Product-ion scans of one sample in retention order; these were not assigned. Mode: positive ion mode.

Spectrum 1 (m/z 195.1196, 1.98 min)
89.0630; 295
135.0809; 238
136.0674; 192
141.0546; 204
158.9611; 310
176.9266; 247
176.9780; 833
177.9760; 94
192.1985; 41
193.0839; 159
195.1229; 999

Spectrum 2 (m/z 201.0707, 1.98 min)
95.0860; 91
123.0797; 132
138.9635; 187
154.1174; 121
171.0523; 148
176.9721; 165
178.0085; 64
184.9703; 220
189.9712; 136
201.0727; 999

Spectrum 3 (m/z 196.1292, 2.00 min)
89.0594; 557
107.0682; 228
138.0668; 158
153.0692; 247
156.9733; 140
158.9510; 189
158.9696; 158
167.0510; 293
174.8325; 79
174.9845; 128
176.9743; 156
179.0975; 249
181.1048; 219
196.1308; 999

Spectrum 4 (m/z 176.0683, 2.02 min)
123.0401; 25
132.0439; 31
141.0497; 35
145.0567; 30
149.0223; 24
150.0445; 22
154.0593; 143
156.9442; 27
158.0034; 35
158.9713; 33
163.0316; 36
171.0323; 29
172.0955; 21
176.0686; 999

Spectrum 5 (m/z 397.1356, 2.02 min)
147.0761; 30
189.0410; 26
219.0535; 65
221.0510; 28
231.0932; 28
263.0767; 145
282.8898; 23
289.0907; 30
291.3525; 41
307.1094; 203
351.1314; 999
352.1350; 61
353.1456; 28
364.4164; 26

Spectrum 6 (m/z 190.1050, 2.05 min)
106.0425; 145
120.9753; 162
144.1003; 999
145.0038; 124
145.1020; 434
147.0456; 179
160.0530; 180
161.9721; 120
170.9606; 160
172.0458; 95
190.1089; 859

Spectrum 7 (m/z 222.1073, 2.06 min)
183.1519; 149
203.1423; 122
222.1098; 999

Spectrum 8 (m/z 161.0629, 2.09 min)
84.9586; 12
104.0334; 16
108.9569; 12
112.9668; 10
117.0403; 19
119.0066; 5
126.0438; 50
137.0097; 12
139.0501; 221
143.0680; 11
143.9967; 51
145.0172; 26
148.0574; 78
161.0644; 999

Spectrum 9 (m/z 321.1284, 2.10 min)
136.0733; 66
166.0855; 30
171.0277; 27
189.0461; 36
211.1428; 28
241.9385; 28
268.9096; 39
274.9193; 36
276.9842; 27
295.0968; 26
303.0880; 29
303.2836; 41
304.1564; 44
321.1293; 999

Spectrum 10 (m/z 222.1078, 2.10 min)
133.0887; 160
181.0163; 37
184.9671; 116
187.0428; 127
205.1618; 62
211.0454; 127
212.9138; 90
216.9699; 122
222.1094; 999

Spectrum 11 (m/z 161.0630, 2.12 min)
113.0358; 17
117.0362; 38
119.0040; 11
126.0479; 26
127.0436; 15
135.0485; 17
138.9888; 10
139.0521; 241
143.0696; 18
143.9956; 10
145.0203; 12
145.0423; 16
148.0589; 38
161.0643; 999

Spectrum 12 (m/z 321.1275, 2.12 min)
107.0877; 22
119.0449; 14
122.0682; 21
136.0738; 101
158.1290; 21
211.0159; 16
234.0035; 20
253.9233; 16
273.9881; 23
278.0973; 14
291.9743; 19
304.1604; 17
304.2063; 16
321.1300; 999

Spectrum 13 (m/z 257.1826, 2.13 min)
100.0633; 47
103.0739; 71
141.0903; 29
158.1168; 129
159.0753; 80
161.0660; 90
192.0268; 47
207.1153; 121
235.0495; 123
237.0915; 42
239.1146; 63
239.1465; 150
251.0157; 70
257.1852; 999

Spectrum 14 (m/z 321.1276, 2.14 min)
119.0485; 10
136.0728; 14
137.0825; 17
201.1049; 7
233.0723; 13
275.1723; 17
276.0969; 19
277.0332; 14
277.1045; 18
277.1895; 16
303.1826; 14
305.2029; 12
319.1407; 24
321.1299; 999

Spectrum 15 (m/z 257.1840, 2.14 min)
103.0533; 34
133.0838; 20
141.0927; 37
156.1339; 24
157.0788; 25
158.1162; 141
177.0295; 39
185.9897; 48
234.9562; 34
235.0485; 26
235.9467; 27
236.0627; 28
239.1396; 29
257.1855; 999

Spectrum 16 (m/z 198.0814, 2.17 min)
145.0527; 38
154.0545; 249
157.9726; 46
173.2149; 15
174.9780; 35
176.0686; 306
189.0463; 35
198.0826; 999

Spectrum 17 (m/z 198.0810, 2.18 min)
102.9776; 24
132.0421; 32
143.0020; 33
145.0297; 26
150.0075; 21
154.0546; 133
167.0612; 25
174.9762; 23
175.0222; 53
176.0709; 262
178.9751; 45
189.0403; 24
193.0318; 22
198.0813; 999

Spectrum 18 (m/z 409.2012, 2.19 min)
218.1115; 32
252.0950; 36
254.8713; 54
281.8809; 40
316.8567; 33
321.1219; 41
327.3623; 31
327.8897; 39
347.1677; 118
348.1829; 84
349.1729; 31
353.8663; 37
363.1308; 49
409.2041; 999

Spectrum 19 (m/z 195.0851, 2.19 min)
131.0714; 51
133.0834; 71
135.0442; 70
138.0644; 168
149.0266; 57
158.9657; 69
176.9753; 239
179.0927; 53
195.0859; 999

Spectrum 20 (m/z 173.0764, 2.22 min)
142.9757; 28
150.0089; 158
155.1080; 117
156.9694; 137
173.0759; 999

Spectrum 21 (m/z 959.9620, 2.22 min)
464.8045; 75
498.1368; 85
503.2200; 87
543.6492; 98
635.6844; 181
726.5303; 217
828.1154; 185
866.1028; 177
878.9599; 77
885.8932; 111
889.4514; 89
956.9948; 94
957.9822; 30
959.9714; 999

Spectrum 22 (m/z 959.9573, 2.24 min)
460.5023; 169
490.9139; 189
498.1667; 205
501.1515; 150
580.8054; 143
784.9850; 132
798.3566; 262
803.0932; 143
812.7241; 222
830.3444; 220
841.5712; 156
899.6888; 165
921.9739; 154
959.9564; 999

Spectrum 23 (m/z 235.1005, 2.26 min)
124.9923; 104
132.0406; 114
154.0589; 152
160.0522; 103
163.0279; 94
167.0650; 102
170.0811; 157
182.0804; 123
191.0556; 99
193.2445; 86
207.0483; 77
208.1079; 84
213.0811; 87
235.1016; 999

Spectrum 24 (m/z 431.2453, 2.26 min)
187.1555; 149
189.1116; 161
209.0741; 159
216.0973; 154
230.1652; 141
261.0200; 147
269.1566; 182
281.1757; 173
330.9001; 184
331.0707; 161
374.8420; 163
412.8554; 209
429.1901; 149
431.2498; 999

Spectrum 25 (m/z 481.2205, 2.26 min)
87.0443; 70
156.0792; 63
185.0785; 167
209.0788; 119
211.0216; 56
211.0849; 60
281.1078; 60
317.1176; 67
365.1377; 88
367.9367; 60
368.8795; 71
444.8998; 74
449.2074; 60
481.2231; 999

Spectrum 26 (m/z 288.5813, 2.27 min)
98.9692; 197
116.9905; 289
157.0809; 362
165.0888; 277
171.1058; 212
185.0776; 999
196.9514; 286
228.2407; 239
242.1564; 218
255.9101; 268
259.1194; 292
269.2576; 227
273.9324; 292
286.0389; 206

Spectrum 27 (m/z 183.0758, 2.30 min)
124.9762; 9
126.0431; 7
131.9765; 7
139.0514; 96
145.0184; 17
148.0551; 31
159.9676; 23
160.0547; 10
161.0637; 287
163.0277; 12
174.0692; 7
177.9800; 9
181.0367; 30
183.0771; 999

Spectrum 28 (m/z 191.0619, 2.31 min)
83.9548; 35
137.0362; 301
138.0308; 178
146.1254; 33
156.9626; 215
159.0489; 214
160.0441; 178
169.0517; 492
171.9615; 113
174.9758; 74
178.9950; 488
191.0628; 999

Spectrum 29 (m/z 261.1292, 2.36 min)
84.0424; 52
90.0918; 13
116.0741; 86
120.0830; 54
192.0369; 62
193.0689; 44
209.1381; 22
212.9153; 31
214.9453; 37
237.0654; 47
243.0933; 27
245.0798; 35
259.1170; 25
261.1309; 999

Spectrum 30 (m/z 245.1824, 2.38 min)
86.0966; 24
86.1136; 162
109.0634; 118
132.0968; 144
133.1030; 112
157.0640; 104
164.0691; 81
179.8923; 18
198.1275; 67
209.1110; 105
227.1759; 155
228.7671; 30
241.1053; 101
245.1833; 999

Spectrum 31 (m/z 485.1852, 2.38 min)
219.0519; 105
256.8534; 89
263.0781; 129
277.0982; 120
305.8467; 84
332.8772; 92
368.8738; 85
395.1530; 121
396.1728; 83
425.1155; 89
439.1843; 999
440.1891; 351
441.1844; 149
465.8748; 82

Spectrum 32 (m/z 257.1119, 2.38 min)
151.0957; 61
154.0526; 80
163.1075; 67
167.0639; 67
176.0264; 53
182.0723; 86
199.0889; 42
203.0290; 48
213.0861; 51
219.0530; 59
239.1529; 199
245.9156; 59
249.0685; 54
257.1131; 999

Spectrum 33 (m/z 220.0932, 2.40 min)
101.9974; 64
127.0093; 58
148.0532; 39
152.0560; 54
158.0603; 70
167.0624; 101
179.9974; 59
186.1048; 70
200.9326; 67
201.2367; 15
202.0626; 72
207.0474; 58
220.0947; 999

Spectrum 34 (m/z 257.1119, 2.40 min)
154.0535; 58
158.9756; 43
160.0576; 57
167.0653; 44
176.0650; 42
182.0663; 126
201.0428; 39
204.0761; 60
210.1458; 58
213.0838; 40
226.0918; 92
239.1455; 105
243.0568; 38
257.1140; 999

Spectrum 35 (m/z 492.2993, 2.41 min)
101.0637; 138
177.1121; 138
215.1251; 158
323.8438; 136
349.1699; 232
370.8749; 125
423.2237; 335
424.2176; 344
438.1860; 263
445.2012; 336
446.1970; 211
475.2757; 999
476.2786; 229
490.6783; 132

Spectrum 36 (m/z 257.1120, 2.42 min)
99.0398; 137
115.0718; 104
156.0771; 110
160.0701; 124
167.0656; 114
182.0674; 290
189.0736; 92
204.0830; 145
226.0954; 202
238.1448; 114
239.1471; 159
252.9604; 90
253.0241; 114
257.1147; 999

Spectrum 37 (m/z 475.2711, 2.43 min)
131.1057; 117
133.0858; 259
163.0932; 199
171.0579; 141
195.1281; 160
243.0185; 107
251.1541; 145
295.1729; 120
351.2112; 111
427.9504; 131
438.4651; 120
459.0172; 117
473.2851; 162
475.2722; 999

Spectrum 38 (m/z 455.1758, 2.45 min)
189.0398; 68
207.0537; 51
233.0697; 135
251.0819; 69
259.0843; 28
277.0954; 136
321.1190; 64
322.1214; 20
326.8071; 21
365.1457; 61
366.1517; 24
409.1735; 999
410.1743; 272
411.1794; 58

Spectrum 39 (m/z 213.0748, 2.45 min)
138.0309; 284
147.0353; 298
160.0457; 193
162.0019; 145
168.1384; 116
169.0841; 150
178.9940; 86
191.0660; 102
191.9424; 179
194.9412; 102
195.1183; 129
203.0024; 131
204.0714; 161
213.0751; 999

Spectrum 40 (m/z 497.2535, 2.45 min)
205.0910; 136
233.0689; 404
284.9923; 99
296.1094; 150
350.8350; 119
371.2278; 187
400.0809; 127
409.1725; 161
410.1933; 110
428.4134; 167
431.1497; 135
435.2132; 187
495.2525; 102
497.2561; 999

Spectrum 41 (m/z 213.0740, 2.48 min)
94.0623; 295
95.0753; 385
125.9823; 267
133.9852; 264
147.0334; 90
175.0720; 295
184.9415; 399
193.9694; 243
195.1226; 999
205.0073; 52

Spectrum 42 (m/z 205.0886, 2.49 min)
80.0981; 19
145.9297; 93
161.0628; 111
174.0682; 113
183.0788; 281
185.2041; 28
187.0260; 83
189.0490; 79
190.0479; 59
203.0451; 35
205.0895; 999

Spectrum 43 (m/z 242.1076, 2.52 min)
131.8478; 45
143.1092; 125
155.9668; 123
167.0622; 468
174.0727; 280
183.0931; 208
189.0747; 270
193.0111; 188
200.9240; 248
222.9062; 60
223.0918; 183
226.0212; 120
242.1094; 999

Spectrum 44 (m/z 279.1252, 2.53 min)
86.0964; 890
87.1065; 115
124.9878; 131
145.0485; 161
160.0531; 108
182.0678; 289
189.0755; 122
204.0803; 311
228.0101; 116
251.0815; 281
258.1066; 126
270.1813; 101
277.1231; 162
279.1268; 999

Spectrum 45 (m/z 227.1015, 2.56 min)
160.0547; 6
161.0647; 55
163.0268; 10
174.0730; 8
183.0761; 90
189.0407; 42
205.0901; 234
206.0901; 14
207.0521; 59
227.1032; 999

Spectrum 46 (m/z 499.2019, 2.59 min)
189.0369; 55
207.0545; 69
233.0692; 133
251.0728; 56
277.0951; 170
303.1125; 65
365.1401; 47
375.4382; 29
409.1754; 95
453.2008; 999
454.1319; 32
454.2055; 250
497.2977; 30
499.2008; 67

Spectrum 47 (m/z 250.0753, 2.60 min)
103.0771; 126
155.1509; 57
191.0186; 104
191.1054; 999
191.1750; 111
209.9505; 117
221.0509; 79
224.0183; 101
229.0603; 20
233.9703; 80
234.9435; 123
247.0869; 108

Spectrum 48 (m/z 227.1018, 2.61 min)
97.1000; 37
125.1295; 39
141.1342; 54
153.0620; 45
161.0681; 55
177.1208; 44
182.0678; 45
189.0538; 43
205.0883; 270
207.0526; 76
209.0780; 51
209.1532; 88
209.9524; 39
227.1048; 999

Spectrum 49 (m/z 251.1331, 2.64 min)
163.0234; 136
191.1028; 999
191.9450; 157
192.1055; 245
198.8784; 135
198.9283; 94
207.0593; 98
216.9400; 125
223.0863; 79
233.0051; 149
234.9513; 961
235.0878; 44
247.2057; 109
251.1317; 243

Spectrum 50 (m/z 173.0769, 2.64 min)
109.0983; 75
155.9741; 113
156.9725; 78
173.0795; 999

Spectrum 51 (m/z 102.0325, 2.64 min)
84.3729; 249
84.9549; 208
88.0234; 800
90.5236; 152
97.0033; 203
99.5300; 999

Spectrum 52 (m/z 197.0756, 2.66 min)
163.0320; 377
174.9837; 205
175.1178; 466
177.9784; 257
180.0596; 294
181.1215; 250
194.9090; 149
197.0769; 999

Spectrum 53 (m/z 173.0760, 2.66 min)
127.0784; 163
156.9676; 62
173.0757; 999

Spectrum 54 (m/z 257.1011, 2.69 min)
97.1004; 121
138.0360; 177
147.0401; 268
160.0447; 169
182.0583; 249
202.1072; 107
204.0648; 169
231.0267; 108
238.9986; 136
239.1437; 195
248.0379; 111
249.0402; 239
251.0377; 83
257.1049; 999

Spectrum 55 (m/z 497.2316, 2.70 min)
182.0578; 31
231.9011; 23
235.1387; 23
319.1138; 35
325.9183; 35
375.4583; 33
399.8411; 27
403.2190; 26
433.4070; 27
437.2310; 95
453.1824; 31
494.2990; 28
495.2378; 456
497.2355; 999

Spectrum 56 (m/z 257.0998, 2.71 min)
161.8064; 53
177.1127; 138
187.1501; 200
189.1752; 109
205.1066; 53
226.0867; 250
228.0902; 185
234.0414; 200
239.1467; 999
257.0983; 702

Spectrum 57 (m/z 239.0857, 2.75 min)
95.0842; 70
133.0818; 68
165.0673; 131
195.1162; 66
205.1080; 68
220.0464; 51
220.1035; 78
220.1377; 63
220.9959; 71
221.0595; 51
221.1047; 74
223.0725; 107
227.9773; 70
239.0869; 999

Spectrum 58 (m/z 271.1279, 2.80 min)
189.0517; 24
196.0831; 23
205.0901; 35
207.0585; 26
227.1045; 100
228.1078; 42
233.0725; 50
240.9497; 20
249.1199; 159
250.1222; 19
251.0802; 63
253.1384; 19
259.0958; 18
271.1300; 999

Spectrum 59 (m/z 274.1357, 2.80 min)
133.0881; 337
172.1271; 224
180.0623; 224
181.0465; 388
194.0479; 179
195.0588; 216
228.1253; 264
241.0675; 196
243.1149; 231
244.0452; 219
252.1283; 252
266.8386; 189
272.1237; 335
274.1378; 999

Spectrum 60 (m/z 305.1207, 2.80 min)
111.1148; 323
138.1005; 342
174.9835; 366
194.0477; 319
207.0579; 452
233.0711; 409
245.1002; 334
251.0762; 755
261.9331; 303
268.1862; 417
278.9449; 326
282.1153; 999
285.1435; 279
303.0495; 366

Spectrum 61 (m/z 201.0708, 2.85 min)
110.0971; 130
130.9963; 101
143.0910; 112
155.9753; 109
158.9722; 121
176.9777; 20
184.9509; 115
192.0724; 160
201.0714; 999

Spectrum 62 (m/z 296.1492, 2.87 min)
131.0294; 18
144.0776; 17
176.0569; 19
193.0597; 48
206.9969; 18
228.1106; 16
250.1228; 18
251.1100; 16
261.8247; 17
266.8955; 17
272.1335; 25
279.0983; 17
294.1480; 126
296.1497; 999

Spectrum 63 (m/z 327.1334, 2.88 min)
137.0126; 78
181.0480; 133
189.0400; 85
193.1117; 99
208.0502; 67
249.0678; 127
251.0754; 183
277.0924; 315
278.0946; 154
287.0710; 81
304.1323; 999
306.1318; 66
314.9339; 80
325.2698; 105

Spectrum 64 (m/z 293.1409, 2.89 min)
151.0792; 74
153.1105; 71
157.0847; 117
174.0735; 121
218.0915; 104
227.1055; 104
233.0674; 131
243.0138; 71
249.1149; 229
257.2294; 74
259.0825; 79
269.0934; 90
291.1402; 82
293.1437; 999

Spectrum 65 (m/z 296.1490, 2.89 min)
111.0511; 121
158.9947; 113
166.0860; 234
175.0519; 131
181.0449; 126
184.1315; 189
203.1803; 184
216.1243; 120
235.0435; 120
237.1029; 115
274.9583; 221
287.0691; 104
294.1608; 136
296.1503; 999

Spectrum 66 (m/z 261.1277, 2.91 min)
146.9916; 34
148.9761; 35
157.0791; 20
164.9243; 76
165.0031; 72
191.1028; 26
206.9291; 38
222.9837; 25
227.1676; 171
238.0667; 46
245.1298; 15
252.9602; 40
259.1067; 53
261.1305; 999

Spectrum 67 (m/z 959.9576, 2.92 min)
116.0732; 595
158.0919; 569
472.0921; 549
525.2388; 774
565.9765; 814
619.6259; 999
642.3561; 562
699.3724; 589
721.6114; 655
732.6293; 496
743.6637; 490
761.4963; 781
790.0097; 569
890.5809; 767

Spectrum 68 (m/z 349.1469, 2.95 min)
120.0192; 77
175.0357; 68
189.0438; 238
191.1745; 62
207.0535; 326
233.0651; 185
245.1338; 61
251.0812; 190
259.0898; 98
277.0926; 270
303.1049; 115
304.1216; 97
321.1221; 139
326.1459; 999

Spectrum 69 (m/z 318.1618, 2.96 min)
90.0643; 53
133.0854; 36
157.0871; 40
167.0947; 37
187.0961; 39
194.9089; 40
249.0950; 34
250.1201; 38
294.1414; 43
299.0659; 33
307.1251; 46
307.6712; 53
316.1552; 75
318.1642; 999

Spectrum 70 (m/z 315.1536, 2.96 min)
89.0586; 109
133.0856; 113
161.0655; 49
177.1118; 67
189.0444; 62
196.0817; 57
233.0714; 59
240.1060; 54
251.0798; 59
262.1201; 84
271.1281; 60
277.0901; 64
293.1462; 151
315.1545; 999

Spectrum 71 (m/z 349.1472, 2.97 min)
101.0602; 167
157.0529; 148
192.0654; 157
207.0531; 245
250.1144; 153
275.1648; 198
278.0887; 199
286.1140; 201
295.1052; 155
311.1378; 244
312.2155; 211
326.1470; 999
326.6515; 194
347.1385; 175

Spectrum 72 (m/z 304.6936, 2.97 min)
98.9853; 647
138.0628; 622
144.0734; 672
177.1068; 615
181.0473; 999
203.1055; 791
213.8627; 603
230.9291; 703
252.0873; 641
264.9179; 559
280.0752; 766
291.1015; 578
293.0762; 603
303.1541; 628

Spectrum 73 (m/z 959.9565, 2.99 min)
247.9742; 162
258.0754; 193
303.0462; 220
303.0908; 196
409.2193; 260
453.2511; 215
480.4833; 180
660.2921; 207
672.8521; 207
762.9066; 180
870.9154; 167
955.7095; 289
958.1066; 241
959.9634; 999

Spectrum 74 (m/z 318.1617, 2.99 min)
89.0602; 538
102.0676; 214
108.0749; 219
111.1068; 147
132.0959; 150
133.0843; 999
143.1005; 202
147.0416; 141
155.0979; 290
177.1090; 382
178.1147; 136
221.1349; 261
302.1412; 143
311.9148; 192

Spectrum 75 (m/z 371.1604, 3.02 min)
207.0539; 119
233.0711; 182
235.0521; 42
251.0796; 123
277.0896; 55
303.1130; 46
321.1166; 45
337.1654; 211
337.6670; 79
348.1598; 999
348.6599; 250
349.1677; 116
365.1465; 36
371.1636; 37

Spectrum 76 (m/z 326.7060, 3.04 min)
87.0420; 486
89.0608; 495
131.0039; 391
133.0853; 999
149.0546; 369
177.1241; 472
183.1117; 432
239.1528; 639
255.1036; 364
256.8306; 585
277.9541; 481
306.1077; 369
308.8992; 711
325.1779; 437

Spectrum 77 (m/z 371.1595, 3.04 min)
133.0860; 141
137.0927; 192
189.0424; 124
190.0444; 119
207.0505; 135
251.0746; 167
303.1166; 171
310.0898; 148
321.1228; 129
337.1659; 170
348.1594; 999
348.6647; 444
349.1566; 146
365.1712; 124

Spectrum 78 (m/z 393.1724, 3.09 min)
189.0325; 88
207.0536; 226
233.0667; 310
251.0788; 202
277.0970; 93
321.1194; 92
359.1805; 168
359.6810; 226
360.1851; 73
360.6801; 98
370.1734; 999
370.6756; 334
372.1726; 84
393.1698; 73

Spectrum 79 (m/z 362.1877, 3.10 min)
89.0601; 117
133.0858; 42
175.0949; 37
176.1020; 26
177.1117; 62
196.0834; 30
210.1116; 38
227.0612; 46
332.1953; 26
332.8848; 25
351.7055; 61
359.6870; 97
360.1822; 27
362.1917; 999

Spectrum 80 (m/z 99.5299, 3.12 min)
83.0148; 384
90.0177; 376
97.0280; 999

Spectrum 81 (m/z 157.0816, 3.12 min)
84.9583; 11
97.9892; 31
115.9466; 32
116.1019; 27
120.9796; 34
132.9662; 27
133.9813; 34
142.9836; 36
157.0831; 999

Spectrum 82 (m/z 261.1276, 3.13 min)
153.1336; 45
169.1793; 54
183.0753; 85
189.0452; 90
195.9096; 50
199.0691; 49
207.0555; 75
218.0952; 188
219.0981; 59
236.0498; 43
240.1181; 60
259.0820; 50
259.1497; 35
261.1289; 999

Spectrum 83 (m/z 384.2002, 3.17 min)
173.0614; 55
181.0480; 60
209.1433; 63
267.0684; 61
283.1801; 129
287.1703; 66
308.3821; 61
309.2062; 62
328.3968; 53
361.1989; 63
368.8690; 65
373.2131; 163
381.6938; 148
384.2046; 999

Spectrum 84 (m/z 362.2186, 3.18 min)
95.0865; 120
119.0865; 146
133.0867; 116
173.1291; 109
177.1232; 120
189.0399; 122
234.8681; 137
252.0527; 112
280.2313; 106
308.2219; 201
326.2275; 999
327.2413; 397
344.1963; 104
344.2545; 323

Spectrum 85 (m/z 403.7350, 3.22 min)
89.0602; 650
133.0856; 824
177.1146; 264
183.0773; 291
209.0376; 175
221.1387; 470
232.1315; 214
254.1416; 352
262.1353; 230
276.1556; 259
381.1980; 267
384.2388; 182
395.2235; 999
395.7464; 221

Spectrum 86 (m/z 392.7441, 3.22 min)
89.0595; 702
133.0854; 999
155.0931; 135
166.0858; 185
177.1146; 569
199.0934; 116
199.1841; 101
210.1165; 100
221.1318; 339
243.1524; 250
283.1772; 267
359.9527; 119
372.8963; 136
384.2371; 311

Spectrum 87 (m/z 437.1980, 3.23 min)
175.0549; 250
196.0868; 351
269.0892; 199
277.1036; 371
319.8744; 199
339.6577; 186
372.1826; 192
381.1932; 217
403.2172; 411
414.1999; 999
414.7044; 206
415.2122; 256
416.2380; 223
429.1078; 197

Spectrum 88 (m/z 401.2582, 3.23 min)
89.0574; 745
133.0833; 537
177.1123; 738
221.1388; 760
239.0829; 641
273.1172; 708
300.1580; 544
303.1075; 626
354.1831; 999
355.1904; 745
372.3444; 574
376.1718; 611
381.1971; 589
392.6566; 552

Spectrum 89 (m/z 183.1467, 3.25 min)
100.0749; 70
113.9631; 98
141.9634; 91
145.9503; 82
148.9761; 43
156.1399; 731
156.1817; 80
157.1367; 16
158.0224; 35
159.9685; 90
177.9771; 114
183.1484; 999

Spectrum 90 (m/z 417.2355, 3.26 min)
89.0588; 867
107.0684; 77
117.0899; 81
133.0847; 999
166.0870; 183
177.1112; 569
178.1135; 103
188.1013; 213
210.1109; 165
221.1376; 129
232.1316; 100
254.1404; 92
283.1722; 139
417.2337; 201

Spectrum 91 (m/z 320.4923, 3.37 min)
91.0555; 593
161.0654; 887
181.0419; 564
196.0860; 529
232.9320; 540
233.0663; 611
251.0751; 846
259.1347; 523
262.1330; 758
271.1319; 588
277.0939; 999
284.1364; 529
298.1025; 517
306.1440; 564

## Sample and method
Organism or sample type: Homo sapiens
MS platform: maXis
Clinical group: healthy
Extract: ethanol-water 1:1
Material: facial skin swab
Method: C18 reverse phase, ESI positive, maXis
Project: Shiseido skin samples
Accession: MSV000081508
